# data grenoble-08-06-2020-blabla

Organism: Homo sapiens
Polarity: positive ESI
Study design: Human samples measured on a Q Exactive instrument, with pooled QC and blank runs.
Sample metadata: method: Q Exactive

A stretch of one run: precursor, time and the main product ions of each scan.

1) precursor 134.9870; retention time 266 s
97.008|999
125.003|248
55.935|200
78.998|124
72.938|111
90.948|75
125.961|74
106.992|64
107.050|45
79.055|36
107.951|35
89.940|33

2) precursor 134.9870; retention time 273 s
97.008|999
125.003|281
55.935|199
78.998|121
72.938|91
90.948|80
125.961|62
106.992|57
107.049|44
79.055|31

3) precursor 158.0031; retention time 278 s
125.003|999
97.008|420
106.992|259
78.998|124
55.935|47
128.951|30

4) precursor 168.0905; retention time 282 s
120.081|999
122.088|735
121.085|244
168.092|64
103.055|47
105.062|35

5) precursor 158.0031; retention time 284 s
125.003|999
97.008|434
106.992|287
78.998|137
55.935|39

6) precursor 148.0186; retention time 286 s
97.008|999
148.018|854
120.024|623
130.028|576
120.045|573
120.081|465
92.050|446
120.055|423

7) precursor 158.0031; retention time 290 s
125.003|999
97.008|388
106.992|270
78.998|118
55.935|36
112.112|33
148.019|33

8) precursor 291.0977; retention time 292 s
291.097|999
245.092|934
160.076|882
158.060|537
199.087|276
146.060|254
146.045|238
100.040|221
132.081|154
201.102|142
132.045|138
130.065|136
247.108|115
114.055|99
118.065|72
142.065|63
157.076|62
68.050|62
255.048|57
245.117|47
120.080|44
72.045|41

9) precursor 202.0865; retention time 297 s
184.076|999
202.086|714
156.081|395

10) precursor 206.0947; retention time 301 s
189.074|999
147.064|547
146.060|140
119.069|139
145.085|116
160.095|72
118.066|58
133.084|55
171.064|53
188.071|41

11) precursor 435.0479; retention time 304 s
259.015|999
435.047|666
258.012|648

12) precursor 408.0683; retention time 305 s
408.068|999
237.102|650
280.144|472
328.111|289
211.087|117
70.066|90
214.032|40
263.118|38
243.059|26
360.101|24
285.069|23
212.071|22

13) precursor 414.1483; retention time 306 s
414.147|999
269.074|805
237.102|177
295.090|158
226.032|142
208.099|116
236.094|97
334.099|84
172.097|73
184.073|46
234.115|41
104.107|36
263.118|35
396.137|28
70.066|26

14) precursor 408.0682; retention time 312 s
408.068|999
328.111|744
226.032|589
243.059|210
269.074|82
242.051|69
237.102|46
310.101|44
198.037|40
209.071|37
86.061|37
267.059|35

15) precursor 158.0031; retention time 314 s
125.003|999
97.008|436
106.992|264
78.998|110
148.018|73
112.112|34

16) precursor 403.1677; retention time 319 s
403.170|999
222.111|913
221.107|376
353.205|134
248.126|127
223.114|116
224.118|72
355.210|41
272.073|39
158.118|31
247.122|29

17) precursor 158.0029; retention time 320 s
125.003|999
97.008|428
106.992|253
78.998|117
148.018|84
112.112|37
130.008|32

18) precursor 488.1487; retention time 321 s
488.148|999
227.064|998
210.037|390
226.056|74
296.122|57
221.107|51
294.106|46
253.079|45
251.064|43
312.116|40

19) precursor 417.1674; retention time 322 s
222.111|999
221.107|421
248.126|247
208.095|168
223.114|124
367.184|114
207.091|100
220.095|67
247.123|67
224.118|60
369.190|35
197.079|33
196.076|31
272.073|30

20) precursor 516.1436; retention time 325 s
253.079|999
221.107|392
340.110|333
210.037|291
340.148|245
279.095|221
296.121|176
247.123|90
114.092|51
70.066|32

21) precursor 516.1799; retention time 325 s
253.079|999
221.107|422
340.111|348
210.037|313
340.148|249
279.095|248
296.121|164
247.123|91
114.092|47
258.012|41
227.063|33

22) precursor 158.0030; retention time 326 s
125.003|999
97.008|437
106.992|246
78.998|113
148.018|94
112.112|42
120.024|35
86.097|34
130.008|33

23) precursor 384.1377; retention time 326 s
384.136|999
221.107|814
253.079|623
240.048|240
283.090|225
225.024|164
247.123|128
279.095|123
251.118|91
210.037|88
336.169|81
84.081|71
309.106|47
158.118|39
269.074|30
268.066|26

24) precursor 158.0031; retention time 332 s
125.003|999
97.008|401
106.992|237
78.998|104
148.018|96
120.024|39
112.112|39
130.008|33
112.076|31

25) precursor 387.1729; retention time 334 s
387.174|999
256.078|545
222.111|260
255.074|214
282.094|121
221.107|93
248.126|77
254.083|73
213.036|61
212.031|43
158.118|36
281.091|30
253.078|24
223.113|24
159.121|22
247.123|21
224.116|18

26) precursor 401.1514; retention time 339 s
401.154|999
256.078|488
222.111|402
255.075|198
221.107|179
248.126|114
254.083|111
282.094|96
213.036|87
211.041|56
212.032|41
70.066|38
253.078|38
280.098|37
172.096|34
281.091|33
247.122|32
210.037|28
223.115|26
222.089|23
173.101|19
231.046|16

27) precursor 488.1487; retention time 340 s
312.116|999
488.148|776
210.037|533
221.107|258
227.064|198
470.137|193
279.095|176
253.079|133
247.123|95
452.127|69
264.151|59
85.029|49
73.029|48
251.063|38
294.106|32
354.127|32

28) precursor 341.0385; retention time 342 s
215.049|999
276.996|943
197.039|592
148.019|579
238.066|481
185.039|466
318.022|450
300.011|371
169.044|320
213.033|289
295.006|286
130.008|178
249.002|150
135.039|124
187.054|87
183.023|83
57.071|72
267.010|70
258.986|67
203.049|60
201.033|50
197.996|47

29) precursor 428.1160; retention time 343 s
223.074|999
206.048|932
67.880|103
410.270|93
186.210|70
344.317|67
174.106|67
421.741|65
157.101|62
164.826|61
128.999|52

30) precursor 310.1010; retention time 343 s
310.101|999
267.059|561
210.037|523
85.029|467
239.064|153
227.063|50
253.079|37
60.082|24
221.107|24
282.106|22
121.101|22
189.048|21
93.070|19
79.055|19
209.030|17

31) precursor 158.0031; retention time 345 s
125.003|999
97.008|421
106.992|257
148.018|113
78.998|112
112.112|51
130.008|38
120.024|34
112.076|32

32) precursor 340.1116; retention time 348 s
340.111|999
221.107|627
264.149|393
292.144|386
253.079|264
70.066|83
210.037|68
195.091|67
198.037|66
247.122|57
68.048|39
279.093|34
312.116|33
174.037|28
59.050|24
114.092|23
196.077|22
292.113|21
226.033|21
81.071|19

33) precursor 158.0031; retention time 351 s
125.003|999
97.008|423
106.992|248
148.018|122
78.998|113
130.008|42
112.112|39
120.024|39

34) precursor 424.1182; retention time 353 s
424.118|999
305.101|315
321.054|228
289.082|119
306.109|104
291.099|103
323.071|76
179.064|72
112.022|37
192.071|34
177.060|33
137.042|33
193.080|30
126.037|30
290.078|25
103.055|22
93.070|21

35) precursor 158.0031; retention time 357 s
125.003|999
97.008|419
106.992|260
78.998|113
148.019|100
112.112|50
120.024|42
130.008|40

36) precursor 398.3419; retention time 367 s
398.341|999
253.079|147
221.108|83
98.097|69
210.037|27
279.094|27
247.123|21
354.127|15
172.097|12
253.055|10
184.074|8
222.244|7
59.050|6
70.066|6
53.074|5
69.088|5

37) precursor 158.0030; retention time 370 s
125.003|999
97.008|468
106.992|266
78.998|125
148.018|124
130.008|44
112.112|42
120.024|42

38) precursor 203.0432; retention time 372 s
166.078|999
203.043|993
165.070|395
183.080|45
168.085|31

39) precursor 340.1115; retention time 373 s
340.111|999
221.107|504
264.149|404
292.144|375
195.092|92
70.066|79
198.037|59
196.076|28
312.116|28
274.133|27
226.033|25
247.122|21
174.037|17
154.065|16

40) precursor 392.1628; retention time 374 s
204.047|999
203.043|663
392.163|569
167.081|271
166.077|212
165.070|72

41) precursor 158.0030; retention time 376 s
125.003|999
97.008|440
106.992|262
148.018|126
78.998|107
130.008|47
120.024|47
112.112|43

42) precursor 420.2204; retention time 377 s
357.229|999
342.206|367
420.220|236
356.222|163
176.107|112
326.210|75
204.138|70
190.123|69
124.076|32

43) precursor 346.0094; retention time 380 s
202.050|999
201.047|842
167.081|277
166.077|248
165.070|80

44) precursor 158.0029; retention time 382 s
125.003|999
97.008|446
106.992|275
148.018|127
78.998|105
130.008|52
120.024|49
112.112|42

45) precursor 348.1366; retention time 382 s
204.047|999
203.043|516
167.081|287
166.077|174
348.136|67
165.070|51

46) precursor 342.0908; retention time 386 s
342.090|999
299.048|566
271.053|319
242.027|297
285.069|87
260.038|79
259.053|32
58.066|21

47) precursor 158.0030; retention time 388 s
125.003|999
97.008|426
106.992|259
148.018|130
78.998|113
130.008|45
120.024|43
112.112|37
112.076|33

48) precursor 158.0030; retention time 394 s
125.003|999
97.008|421
106.992|259
148.018|127
78.998|117
112.112|52
130.008|52
120.024|42

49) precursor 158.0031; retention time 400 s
125.003|999
97.008|463
106.992|241
78.998|129
148.018|119
130.008|48
120.024|41
112.112|39

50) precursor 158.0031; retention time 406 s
125.003|999
97.008|450
106.992|257
148.019|141
78.998|120
130.008|46
120.024|44
112.112|42

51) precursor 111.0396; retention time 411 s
88.005|999
97.010|912
87.005|415
99.014|99
83.061|76
106.015|75
96.010|63
100.012|47
68.050|46
79.000|44
77.999|32
67.959|31
82.053|31

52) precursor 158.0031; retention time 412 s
125.003|999
97.008|434
106.992|256
148.019|138
78.998|115
120.024|57
130.008|48
112.112|36

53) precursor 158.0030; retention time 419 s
125.003|999
97.008|444
106.992|254
148.018|136
78.998|121
112.112|48
130.008|47
120.024|43
112.076|32

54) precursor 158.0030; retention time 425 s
125.003|999
97.008|427
106.992|261
148.018|133
78.998|118
120.024|46
130.008|45
112.112|44
55.935|31

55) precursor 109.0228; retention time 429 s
86.007|999
87.005|509
95.012|125
98.014|88
96.010|82
77.002|79
67.055|57
74.998|40
109.023|35

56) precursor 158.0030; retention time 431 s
125.003|999
97.008|426
106.992|267
148.018|149
78.998|127
130.008|52
120.024|49
112.112|48
55.935|34

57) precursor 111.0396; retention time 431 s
88.005|999
97.010|785
87.005|485
99.014|113
96.010|59
106.015|47
83.061|42
68.050|40
78.999|38
77.999|38
100.012|37
98.008|37
89.002|35

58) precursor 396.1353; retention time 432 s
396.135|999
256.015|373
378.124|152
268.016|27
81.070|19
284.011|18
67.055|14
55.055|13
79.055|12
74.051|11

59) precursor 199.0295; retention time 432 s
125.003|999
158.003|384
106.992|383
176.013|333
97.008|235
74.097|205
148.018|91
146.961|89
128.951|88
78.998|85
55.935|60
100.076|47
130.008|45
158.961|36
135.945|31

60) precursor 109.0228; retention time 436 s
86.007|999
87.005|851
96.010|127
95.012|120
98.014|104
67.055|67
77.002|65
74.998|52
77.999|52
109.023|48

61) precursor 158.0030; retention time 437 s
125.003|999
97.008|451
106.992|254
148.018|129
78.998|115
130.008|56
120.024|52
112.112|36

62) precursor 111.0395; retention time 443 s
88.005|999
97.010|806
87.005|579
99.014|141
106.015|79
96.010|74
78.999|62
77.999|52
89.002|42
83.061|41
68.050|34

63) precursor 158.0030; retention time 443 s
125.003|999
97.008|420
106.992|252
148.018|141
78.998|100
130.008|55
120.024|54
112.112|38
55.935|32
